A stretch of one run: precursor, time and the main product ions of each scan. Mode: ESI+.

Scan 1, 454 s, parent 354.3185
mz I(rel)
352.228 0.25
352.122 0.35
349.291 0.38
335.285 0.21
335.231 0.64
332.303 0.16
331.294 1.00
331.257 0.29
324.281 0.29
314.238 0.43
313.254 0.31
293.283 0.28
258.751 0.19
257.234 0.21
227.065 0.33
215.078 0.45
165.091 0.30
163.110 0.35
149.127 0.34

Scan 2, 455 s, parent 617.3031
mz I(rel)
617.305 1.00
615.390 0.07
615.354 0.06
614.425 0.07
561.270 0.05
561.234 0.11
543.260 0.05
515.253 0.09
429.353 0.05
427.333 0.05
419.232 0.06
390.182 0.08
389.167 0.08
349.098 0.05
337.050 0.06
334.129 0.06
316.208 0.05
316.099 0.16
315.090 0.14
279.081 0.05
270.141 0.05
269.140 0.19
269.102 0.06
261.038 0.05
259.035 0.09
228.177 0.04
225.138 0.04
215.067 0.05
203.019 0.06
199.096 0.05
195.045 0.05
179.073 0.06
169.018 0.08
151.071 0.05
145.081 0.05
144.107 0.06

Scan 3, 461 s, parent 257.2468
mz I(rel)
257.244 1.00
243.852 0.09
239.154 0.08
209.183 0.08
187.175 0.18
89.059 0.06
87.050 0.10

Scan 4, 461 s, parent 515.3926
mz I(rel)
515.391 1.00
513.378 0.07
513.332 0.12
512.501 0.05
512.394 0.03
499.384 0.03
496.380 0.05
481.330 0.03
475.276 0.03
472.345 0.04
469.162 0.03
437.312 0.03
419.166 0.03
325.277 0.03
315.147 0.03
307.264 0.03
295.237 0.04
290.178 0.03
265.150 0.03
259.085 0.05
250.985 0.03
240.243 0.03
239.225 0.02
229.215 0.03
217.107 0.03
213.100 0.04
211.248 0.05
209.154 0.03
201.119 0.03
184.107 0.03
178.100 0.03
157.078 0.04
147.079 0.04
139.148 0.04
135.107 0.04
108.085 0.03

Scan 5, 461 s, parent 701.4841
mz I(rel)
701.476 1.00
699.454 0.08
688.505 0.08
667.437 0.09
657.416 0.10
643.417 0.09
636.344 0.14
591.380 0.10
569.250 0.10
540.446 0.10
514.159 0.09
493.372 0.13
471.709 0.12
440.116 0.08
400.328 0.09
399.199 0.09
387.358 0.18
368.281 0.12
349.059 0.09
310.236 0.08
272.096 0.10
266.117 0.09
261.241 0.13
261.134 0.14
251.108 0.11
245.143 0.11
233.076 0.31
227.097 0.10
191.116 0.11
188.027 0.11
177.117 0.09
161.128 0.11
151.110 0.16
133.078 0.09
95.052 0.15
93.067 0.19

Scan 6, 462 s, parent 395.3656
mz I(rel)
395.362 1.00
393.335 0.20
393.222 0.13
378.301 0.18
375.166 0.15
353.305 0.15
350.201 0.15
332.304 0.15
324.281 0.12
318.943 0.09
313.279 0.19
285.320 0.10
283.247 0.12
279.138 0.18
275.209 0.18
261.207 0.12
259.232 0.12
255.212 0.11
250.109 0.13
247.236 0.10
227.190 0.17
213.155 0.12
207.067 0.19
201.159 0.13
199.129 0.15
191.185 0.09
177.169 0.15
173.131 0.35
159.123 0.15
146.108 0.24
145.098 0.18
126.130 0.14
123.079 0.14
121.105 0.13
108.083 0.14
93.071 0.10

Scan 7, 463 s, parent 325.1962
mz I(rel)
325.198 1.00
323.160 0.01
284.265 0.02
283.253 0.04
271.236 0.01
266.237 0.02
265.253 0.13
265.211 0.02
248.241 0.03
247.236 0.05
227.207 0.03
227.182 0.02
225.151 0.01
214.192 0.01
210.181 0.02
205.184 0.01
195.171 0.01
195.149 0.02
189.004 0.01
185.162 0.01
182.166 0.01
181.154 0.01
178.169 0.02
177.170 0.02
161.130 0.02
155.143 0.02
154.135 0.02
143.095 0.02
141.171 0.01
137.127 0.02
121.097 0.01
111.112 0.02
110.100 0.02
109.099 0.01
101.061 0.02
95.086 0.02

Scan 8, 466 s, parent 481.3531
mz I(rel)
481.346 1.00
479.420 0.02
479.348 0.02
479.309 0.02
477.968 0.02
465.388 0.02
442.354 0.02
437.274 0.02
431.251 0.02
423.292 0.02
388.698 0.03
341.179 0.02
325.241 0.02
321.162 0.02
311.281 0.02
309.171 0.02
291.219 0.02
257.059 0.02
245.133 0.02
241.105 0.02
233.224 0.03
209.099 0.02
195.114 0.02
195.095 0.02
193.115 0.02
192.001 0.03
191.105 0.02
186.144 0.02
180.127 0.02
177.169 0.02
161.061 0.02
154.129 0.02
153.133 0.02
141.122 0.03
117.089 0.02
89.064 0.03

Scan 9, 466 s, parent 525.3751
mz I(rel)
525.378 1.00
523.361 0.17
523.330 0.18
523.283 0.04
522.295 0.05
499.165 0.04
468.343 0.04
426.345 0.05
425.255 0.07
415.310 0.04
372.225 0.04
369.193 0.04
366.982 0.04
360.259 0.05
267.122 0.04
267.053 0.06
251.125 0.05
251.062 0.06
245.174 0.03
242.080 0.04
235.055 0.05
233.030 0.04
231.116 0.04
231.042 0.06
223.059 0.07
221.147 0.04
211.076 0.06
205.128 0.04
189.112 0.04
185.086 0.05
159.119 0.04
149.050 0.04
143.102 0.04
137.120 0.05
127.075 0.04
91.060 0.05

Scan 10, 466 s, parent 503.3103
mz I(rel)
503.310 1.00
501.378 0.07
484.370 0.10
483.372 0.28
429.239 0.17
429.195 0.06
427.356 0.08
403.298 0.06
391.204 0.05
374.168 0.10
373.189 0.13
373.163 0.14
331.278 0.06
314.285 0.09
313.270 0.24
312.288 0.07
305.170 0.06
271.103 0.10
249.135 0.06
245.139 0.43
243.034 0.17
228.131 0.11
227.125 0.52
225.139 0.06
197.125 0.06
189.110 0.07
186.063 0.05
177.028 0.06
175.150 0.06
165.094 0.05
141.018 0.06
123.115 0.07
109.098 0.05
97.103 0.07
95.103 0.06
95.085 0.05

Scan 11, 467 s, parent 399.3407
mz I(rel)
397.451 1.00
397.415 0.27
397.380 0.70
397.318 0.27
397.297 0.28
383.332 0.36
382.371 0.26
382.336 0.19
363.304 0.36
351.328 0.35
267.270 0.57
262.150 0.43
261.190 0.42
258.234 0.32
241.243 0.38
240.240 0.27
227.185 0.42
227.160 0.25
223.128 0.31
201.151 0.23
195.058 0.27
179.100 0.47
177.166 0.39
143.062 0.53
115.070 0.59
111.115 0.36
107.084 0.38
97.097 0.52
97.064 0.55

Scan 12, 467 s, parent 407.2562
mz I(rel)
407.255 0.50
405.308 0.12
405.255 1.00
405.187 0.21
403.712 0.06
389.284 0.12
387.329 0.18
387.288 0.09
357.234 0.12
353.175 0.11
352.196 0.12
351.310 0.13
351.200 0.25
349.130 0.16
339.281 0.06
339.210 0.15
339.130 0.15
295.133 0.48
277.116 0.34
272.115 0.06
255.203 0.13
251.188 0.20
250.164 0.26
249.121 0.16
240.070 0.11
239.068 0.33
221.136 0.20
221.051 0.15
180.094 0.17
165.992 0.11
164.991 0.63
164.967 0.07
143.072 0.21
119.079 0.21
95.089 0.16
93.074 0.25

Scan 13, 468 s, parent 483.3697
mz I(rel)
483.371 1.00
481.355 0.34
481.282 0.06
480.452 0.03
467.353 0.03
466.403 0.04
465.369 0.03
464.393 0.03
463.397 0.03
458.168 0.03
457.372 0.04
448.387 0.04
341.200 0.05
325.183 0.04
313.281 0.05
304.209 0.06
281.235 0.03
265.231 0.03
228.118 0.04
227.126 0.07
226.953 0.03
225.115 0.03
223.118 0.03
197.107 0.04
193.095 0.05
191.068 0.05
189.156 0.03
189.113 0.08
187.099 0.03
183.125 0.03
171.095 0.09
163.146 0.05
143.058 0.04
136.991 0.04
101.060 0.05
95.070 0.04

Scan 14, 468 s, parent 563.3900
mz I(rel)
561.399 0.44
561.349 0.29
483.353 0.30
415.223 0.20
395.246 0.29
383.316 0.24
377.269 0.19
369.255 0.18
327.215 0.21
325.194 0.39
309.273 0.17
298.141 0.56
291.170 0.29
284.278 0.42
283.264 0.68
267.164 0.30
267.139 0.19
266.141 0.22
264.154 0.20
261.118 0.19
261.072 0.21
251.116 0.46
250.146 0.20
237.147 0.17
227.130 0.25
213.178 0.18
207.138 1.00
207.098 0.69
192.182 0.21
191.996 0.16
191.115 0.19
165.095 0.29
143.101 0.17
112.087 0.25
111.124 0.28
95.089 0.23

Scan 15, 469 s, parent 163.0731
mz I(rel)
163.071 1.00
106.042 0.17
105.034 0.18
105.010 0.21
104.991 0.16

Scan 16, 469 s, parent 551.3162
mz I(rel)
551.316 1.00
549.383 0.18
549.282 0.05
495.328 0.04
495.254 0.05
479.253 0.03
477.253 0.07
477.230 0.05
477.171 0.03
451.280 0.04
449.233 0.05
449.186 0.04
437.340 0.03
377.197 0.03
375.100 0.05
371.244 0.05
337.108 0.03
289.247 0.04
283.176 0.03
277.185 0.03
271.197 0.04
266.259 0.03
251.129 0.04
237.150 0.03
235.208 0.03
233.192 0.03
229.178 0.03
211.098 0.04
210.119 0.04
203.165 0.03
177.117 0.03
153.091 0.03
133.088 0.03
115.079 0.03
101.062 0.05
95.049 0.03

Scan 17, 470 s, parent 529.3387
mz I(rel)
529.333 0.22
526.373 0.08
526.325 0.17
509.389 0.17
493.380 0.07
382.196 0.25
381.183 0.19
381.114 0.09
353.197 0.09
339.283 0.23
339.240 0.16
326.131 0.12
325.128 1.00
325.076 0.10
297.131 0.11
287.089 0.08
269.063 0.34
259.164 0.09
253.053 0.08
252.059 0.16
251.052 0.80
245.134 0.35
233.143 0.09
233.070 0.11
227.127 0.19
227.080 0.08
223.044 0.20
213.075 0.08
202.174 0.08
195.065 0.13
193.043 0.08
189.110 0.10
179.070 0.08
177.053 0.12
161.064 0.09
161.048 0.08

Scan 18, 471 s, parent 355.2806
mz I(rel)
355.280 1.00
353.342 0.05
353.308 0.04
353.270 0.04
350.271 0.06
335.334 0.05
333.310 0.02
331.302 0.28
331.221 0.06
319.377 0.03
318.994 0.04
318.349 0.06
313.300 0.05
300.875 0.03
278.220 0.03
205.191 0.08
203.181 0.06
199.063 0.07
187.121 0.08
179.138 0.06
147.081 0.06
127.142 0.06
113.129 0.10
96.087 0.09
95.088 0.07
95.012 0.09

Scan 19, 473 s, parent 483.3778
mz I(rel)
483.375 1.00
481.371 0.35
481.240 0.05
480.353 0.05
477.228 0.06
466.364 0.06
465.379 0.06
463.420 0.05
463.350 0.04
463.311 0.06
444.323 0.05
399.231 0.06
395.319 0.04
395.025 0.04
363.239 0.06
356.140 0.04
341.209 0.05
327.172 0.05
308.220 0.06
303.189 0.04
284.156 0.08
254.146 0.05
243.125 0.05
239.063 0.10
233.152 0.05
223.163 0.05
215.184 0.05
207.097 0.04
195.132 0.05
191.103 0.06
186.113 0.07
163.069 0.04
161.091 0.06
109.065 0.09
95.041 0.06
85.105 0.06

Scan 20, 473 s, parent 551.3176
mz I(rel)
551.317 1.00
549.366 0.70
549.312 0.21
549.271 0.28
548.421 0.10
548.397 0.12
532.391 0.10
508.322 0.09
495.228 0.11
489.331 0.10
475.106 0.10
461.217 0.12
449.233 0.11
417.287 0.11
409.217 0.10
399.172 0.20
397.997 0.11
381.322 0.12
365.202 0.13
347.239 0.09
341.193 0.12
337.072 0.09
323.099 0.09
293.234 0.11
227.112 0.09
209.080 0.14
203.075 0.16
181.048 0.16
179.105 0.14
178.096 0.11
177.125 0.14
171.074 0.18
165.092 0.12
141.133 0.17
137.099 0.15
127.074 0.13

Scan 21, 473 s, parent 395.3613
mz I(rel)
395.364 1.00
393.306 0.10
393.214 0.13
375.246 0.10
353.323 0.10
337.023 0.12
297.261 0.10
284.278 0.10
281.227 0.10
275.263 0.14
262.260 0.12
261.242 0.13
247.194 0.13
242.211 0.12
241.164 0.10
227.183 0.12
215.182 0.17
213.150 0.18
203.182 0.14
201.163 0.15
201.141 0.17
199.159 0.15
195.127 0.19
187.155 0.30
174.114 0.12
173.113 0.11
163.152 0.21
160.128 0.17
152.154 0.11
145.101 0.32
133.102 0.15
109.062 0.12
106.076 0.10
97.088 0.15
95.094 0.14
85.059 0.11

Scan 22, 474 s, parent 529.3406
mz I(rel)
527.370 0.50
527.302 0.19
510.425 0.22
510.371 0.29
509.389 0.75
509.344 0.30
397.176 0.21
381.197 0.30
381.121 0.18
368.319 0.18
351.181 0.27
340.289 0.27
331.203 0.21
326.080 0.18
323.194 0.19
283.272 0.18
283.126 0.18
267.158 0.18
265.259 0.28
257.077 0.18
251.125 0.25
251.048 0.47
245.140 1.00
241.199 0.22
239.231 0.18
235.100 0.27
233.117 0.25
227.130 0.85
223.050 0.51
219.140 0.31
195.139 0.22
191.170 0.19
189.091 0.23
179.111 0.18
177.117 0.60
95.080 0.25

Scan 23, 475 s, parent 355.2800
mz I(rel)
355.280 1.00
353.332 0.10
353.274 0.17
353.071 0.14
349.272 0.18
337.205 0.11
335.338 0.18
332.291 0.23
331.295 0.27
327.209 0.15
317.293 0.04
313.299 0.34
297.250 0.18
283.250 0.16
283.171 0.18
239.228 0.18
231.159 0.11
194.772 0.04
131.086 0.24
125.936 0.10
117.067 0.20

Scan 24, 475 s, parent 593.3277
mz I(rel)
591.394 1.00
591.352 0.77
591.316 0.42
576.535 0.30
575.462 0.57
538.220 0.42
532.419 0.48
525.367 0.28
492.350 0.32
490.313 0.34
441.339 0.38
427.144 0.53
399.323 0.42
371.266 0.30
333.213 0.44
327.215 0.34
292.234 0.39
289.218 0.40
283.169 0.30
279.184 0.30
273.144 0.35
233.172 0.43
233.116 0.28
221.089 0.35
199.143 0.32
191.101 0.41
183.103 0.34
177.164 0.35
175.144 0.45
163.072 0.28
155.110 0.29
149.055 0.52
109.053 0.38
101.059 0.60
99.046 0.48
91.052 0.30

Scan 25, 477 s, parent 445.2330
mz I(rel)
443.338 1.00
427.341 0.40
427.309 0.20
427.261 0.22
426.397 0.22
425.373 0.57
412.366 0.25
409.345 0.32
404.259 0.30
393.191 0.29
347.283 0.23
327.270 0.27
315.275 0.23
293.242 0.21
287.219 0.21
273.190 0.30
271.192 0.37
269.185 0.40
257.194 0.27
255.163 0.22
252.192 0.30
231.164 0.25
229.095 0.22
227.153 0.24
225.188 0.22
213.042 0.20
207.210 0.20
203.106 0.20
186.151 0.21
183.126 0.24
173.093 0.46
165.135 0.20
149.138 0.45
136.115 0.21
111.096 0.24
107.088 0.24

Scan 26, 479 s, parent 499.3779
mz I(rel)
499.379 1.00
497.365 0.12
483.378 0.05
482.913 0.03
481.348 0.04
419.267 0.05
414.293 0.04
375.243 0.05
357.197 0.04
355.269 0.05
325.200 0.06
322.158 0.04
293.160 0.05
276.207 0.02
272.175 0.07
262.122 0.03
261.113 0.03
257.003 0.02
245.132 0.04
213.080 0.03
203.152 0.06
196.127 0.04
193.111 0.06
183.102 0.05
166.110 0.06
163.109 0.04
163.072 0.07
149.136 0.06
143.096 0.05
141.168 0.06
132.102 0.04
121.119 0.04
105.035 0.06
95.081 0.04
95.051 0.06
93.070 0.04

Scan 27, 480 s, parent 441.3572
mz I(rel)
441.358 1.00
439.406 0.14
439.347 0.23
426.344 0.10
425.320 0.24
425.248 0.14
424.318 0.17
423.356 0.11
422.333 0.07
409.360 0.09
407.336 0.21
405.402 0.10
397.373 0.14
311.237 0.11
308.265 0.08
303.187 0.14
285.255 0.07
269.222 0.17
267.216 0.18
243.209 0.11
238.074 0.11
232.216 0.15
228.123 0.17
227.164 0.17
218.161 0.10
213.136 0.13
209.073 0.12
205.199 0.12
203.176 0.14
197.184 0.09
177.167 0.12
163.062 0.15
161.126 0.14
149.130 0.11
119.084 0.15
93.067 0.17

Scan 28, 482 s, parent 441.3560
mz I(rel)
441.359 1.00
439.351 0.18
439.320 0.12
439.287 0.08
426.336 0.11
425.377 0.10
425.348 0.13
425.257 0.09
423.317 0.15
423.166 0.09
401.287 0.10
371.232 0.09
360.341 0.11
327.268 0.09
315.179 0.09
313.227 0.16
285.264 0.09
261.170 0.20
249.153 0.11
245.196 0.10
233.087 0.08
227.184 0.11
227.134 0.13
223.163 0.08
212.128 0.09
211.193 0.09
207.197 0.12
205.205 0.15
205.140 0.20
203.146 0.17
203.126 0.12
189.161 0.09
163.072 0.10
147.116 0.08
109.102 0.12
95.090 0.13

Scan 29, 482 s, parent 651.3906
mz I(rel)
578.328 0.17
577.281 0.26
521.250 0.19
505.218 0.09
465.168 0.26
447.170 0.11
425.381 0.10
409.131 0.20
409.075 0.12
407.312 0.09
360.277 0.10
353.062 0.09
353.036 0.17
338.109 0.14
337.105 0.55
337.077 0.18
336.029 0.10
335.056 0.12
335.028 0.10
333.146 0.13
296.995 0.24
291.204 0.10
278.990 1.00
250.989 0.17
232.982 0.25
207.009 0.31
206.980 0.10
188.991 0.20
175.140 0.14
173.125 0.11
169.083 0.10
157.115 0.12
117.092 0.25
102.101 0.12
97.056 0.13
87.045 0.11

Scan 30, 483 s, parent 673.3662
mz I(rel)
673.367 1.00
670.934 0.06
670.504 0.05
670.456 0.07
669.934 0.07
657.454 0.04
617.294 0.06
600.461 0.04
599.301 0.04
499.117 0.04
457.804 0.04
448.292 0.07
443.162 0.05
425.204 0.04
415.202 0.04
408.235 0.04
408.203 0.06
407.209 0.28
376.045 0.04
375.051 0.04
351.123 0.04
316.150 0.07
307.202 0.07
301.181 0.04
293.210 0.07
277.067 0.08
261.920 0.04
235.032 0.04
234.083 0.06
233.182 0.04
231.164 0.05
225.158 0.05
169.098 0.05
163.147 0.05
117.094 0.04
111.112 0.04

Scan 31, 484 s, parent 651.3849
mz I(rel)
649.507 0.10
649.469 0.11
648.472 0.10
579.292 0.11
577.308 0.33
521.239 0.38
465.198 0.37
409.126 0.14
407.309 0.12
365.148 0.20
353.069 0.19
338.106 0.17
337.103 0.27
335.021 0.21
319.238 0.10
311.301 0.11
311.083 0.13
309.191 0.09
296.230 0.10
291.192 0.13
283.153 0.10
279.981 0.09
278.989 1.00
278.927 0.13
260.968 0.10
250.994 0.26
241.139 0.11
232.980 0.42
206.999 0.31
204.154 0.13
179.100 0.10
160.994 0.17
127.063 0.14
117.089 0.10
117.079 0.11
115.078 0.12

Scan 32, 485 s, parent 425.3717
mz I(rel)
423.341 1.00
409.352 0.50
408.343 0.69
407.258 0.49
406.344 0.39
343.305 0.48
323.241 0.48
311.294 0.34
297.204 0.46
287.231 0.34
287.164 0.38
286.198 0.39
283.238 0.46
270.187 0.67
262.267 0.39
249.162 0.46
241.078 0.34
237.031 0.38
217.150 0.35
210.146 0.42
203.187 0.44
199.001 0.44
191.179 0.70
189.162 0.37
180.975 0.60
179.146 0.45
179.101 0.44
154.988 0.39
150.136 0.38
149.136 0.34
145.093 0.44
141.145 0.36
119.079 0.40
117.079 0.34
97.066 0.56
95.090 0.36

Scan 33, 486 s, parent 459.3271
mz I(rel)
457.362 0.33
456.317 0.36
441.373 1.00
427.353 0.51
423.361 0.35
421.333 0.53
415.366 0.52
413.327 0.56
347.271 0.47
319.211 0.48
311.293 0.64
303.223 0.41
290.192 0.51
275.256 0.87
269.208 0.58
258.189 0.55
251.125 0.33
246.161 0.33
233.166 0.44
229.170 0.49
227.181 0.43
210.128 0.57
201.164 0.46
199.150 0.43
198.068 0.59
195.161 0.41
193.167 0.48
177.163 0.51
159.117 0.44
159.077 0.44
158.163 0.68
141.162 0.40
129.107 0.45
127.151 0.53
121.101 0.54
95.087 0.44

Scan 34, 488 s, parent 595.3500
mz I(rel)
595.350 1.00
593.515 0.09
593.302 0.06
592.391 0.10
575.434 0.06
542.420 0.08
539.271 0.15
521.284 0.06
464.116 0.06
447.362 0.06
441.382 0.06
429.308 0.05
425.323 0.09
421.336 0.09
415.248 0.07
328.307 0.07
328.145 0.06
322.258 0.05
321.248 0.09
317.224 0.06
311.301 0.07
309.285 0.07
309.264 0.07
294.225 0.10
294.185 0.07
293.152 0.09
264.264 0.06
247.135 0.09
239.161 0.06
233.137 0.06
221.119 0.08
183.096 0.10
177.130 0.08
141.124 0.10
107.086 0.10
95.048 0.06

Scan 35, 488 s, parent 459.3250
mz I(rel)
459.319 0.27
457.372 0.66
457.320 0.22
457.281 0.24
441.371 0.16
440.347 0.26
439.352 1.00
413.368 0.13
412.328 0.16
411.366 0.23
411.331 0.13
385.315 0.17
355.308 0.13
301.201 0.12
297.228 0.13
287.249 0.15
282.222 0.15
269.189 0.12
261.081 0.16
243.141 0.13
233.009 0.13
203.139 0.13
193.158 0.17
191.186 0.13
184.075 0.15
175.136 0.12
174.133 0.13
167.138 0.13
165.168 0.16
154.090 0.12
127.106 0.16
127.075 0.17
121.099 0.14
119.081 0.16
118.091 0.14
109.096 0.25

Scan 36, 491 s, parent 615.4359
mz I(rel)
615.434 1.00
613.523 0.16
613.445 0.24
613.401 0.30
613.299 0.19
598.482 0.28
555.386 0.19
553.435 0.24
477.237 0.12
453.345 0.13
429.299 0.15
427.346 0.15
408.343 0.18
407.326 0.33
396.324 0.12
321.238 0.14
319.213 0.33
318.180 0.13
313.267 0.16
294.184 0.19
281.245 0.14
277.232 0.16
268.155 0.19
264.231 0.18
261.120 0.17
261.089 0.16
258.090 0.19
247.187 0.15
241.176 0.19
231.063 0.23
225.023 0.17
223.148 0.15
192.183 0.24
163.071 0.20
155.141 0.12
105.075 0.22

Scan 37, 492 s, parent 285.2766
mz I(rel)
285.275 1.00
215.200 0.18
214.167 0.03
209.187 0.13
197.153 0.13
181.160 0.10
177.153 0.14
173.148 0.13
167.133 0.08
155.175 0.13
97.098 0.18
89.062 0.13

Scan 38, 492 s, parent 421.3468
mz I(rel)
419.380 0.37
419.280 0.39
419.124 0.48
382.230 0.59
377.226 0.37
367.188 0.39
355.220 0.67
337.292 0.44
269.223 0.56
255.218 0.48
243.212 0.56
243.118 0.43
241.195 0.36
227.239 0.34
225.144 0.49
217.190 0.72
217.023 0.38
215.180 0.56
213.163 0.69
207.162 0.54
205.201 0.67
205.135 0.45
203.174 0.57
203.147 0.34
198.986 0.65
197.134 0.36
189.000 0.53
180.985 0.63
175.154 0.47
171.067 0.61
163.150 0.42
163.122 1.00
162.987 0.46
159.120 0.44
123.111 0.47
111.112 0.48

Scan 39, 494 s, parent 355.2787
mz I(rel)
353.313 0.49
353.278 0.43
349.295 0.69
338.330 0.32
337.305 0.47
335.342 0.59
332.321 0.82
332.294 0.38
331.304 0.35
331.251 0.40
313.281 1.00
309.253 0.45
183.092 0.13
100.067 0.49
97.069 0.52

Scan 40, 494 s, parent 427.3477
mz I(rel)
425.362 0.53
425.309 0.45
411.343 0.22
409.327 0.69
407.354 0.32
350.176 0.25
341.259 0.25
267.268 1.00
267.204 0.21
245.232 0.44
229.216 0.26
218.198 0.34
216.935 0.26
205.142 0.23
203.168 0.29
193.191 0.36
193.158 0.24
192.149 0.25
191.171 0.47
187.149 0.41
161.121 0.22
161.082 0.27
157.099 0.28
149.128 0.24
143.071 0.68
136.131 0.38
126.061 0.25
125.058 0.94
125.036 0.25
123.102 0.30
109.066 0.26
107.084 0.32
106.052 0.41
97.056 0.39
95.091 0.39
91.054 0.27

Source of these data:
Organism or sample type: Homo sapiens
MS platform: maXis
Run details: extract: 80% methanol; clinical group: deceased; material: skin swab; method: reverse phase C18, positive ESI, maXis II; treatment: decomposition of donor body outdoors
Title: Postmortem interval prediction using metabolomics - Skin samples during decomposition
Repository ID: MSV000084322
